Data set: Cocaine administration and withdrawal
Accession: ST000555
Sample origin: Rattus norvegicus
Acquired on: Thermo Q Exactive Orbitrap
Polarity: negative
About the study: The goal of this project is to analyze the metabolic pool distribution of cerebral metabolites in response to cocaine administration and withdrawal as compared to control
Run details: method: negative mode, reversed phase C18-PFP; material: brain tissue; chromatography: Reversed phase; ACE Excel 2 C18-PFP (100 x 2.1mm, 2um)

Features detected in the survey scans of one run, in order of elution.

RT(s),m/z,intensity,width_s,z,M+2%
302,447.2,3.8e4,2,1,-
302,223.2,7.4e4,2,1,-
302,279.3,6.6e4,2,1,-
302,316.2,3.9e4,4,-,-
303,243.2,1.1e6,2,1,2
304,293.2,4.3e4,3,1,-
304,221.1,1.9e6,2,1,-
304,269.2,2.5e5,5,1,-
305,277.1,5.1e5,2,1,3
305,197.2,1.4e5,2,1,-
305,255.2,1.3e5,2,1,-
305,327.3,9.8e4,2,1,-
305,317.2,8.6e4,2,-,-
306,249.2,2.4e5,2,1,6
308,241.2,1.3e5,2,1,-
308,681.3,3.9e4,2,1,-
308,317.1,2.4e5,2,1,-
308,659.3,6.9e4,2,1,-
308,271.3,4.6e5,3,1,3
308,295.2,2.1e5,3,1,-
309,635.3,3.2e5,2,1,8
309,657.3,1.3e5,2,1,-
309,267.2,5.8e4,2,-,-
310,223.2,2.2e6,2,1,-
310,391.3,8.3e4,2,1,-
310,319.3,4.1e4,7,1,-
310,247.2,1.2e7,2,1,2
310,211.2,2.7e5,2,1,-
310,494.7,2.6e5,1,-,-
310,471.3,5.3e4,2,1,-
310,470.6,4.5e4,1,-,-
310,199.2,1.4e6,2,1,1
310,298.3,8.2e4,2,-,-
311,661.3,2.8e5,2,1,11
311,683.3,1.3e5,2,1,19
312,285.3,3.9e4,2,-,-
312,397.2,8.4e4,2,-,-
313,271.0,8.1e4,2,-,-
313,286.2,7.7e4,2,-,-
313,265.2,7.1e4,2,-,-
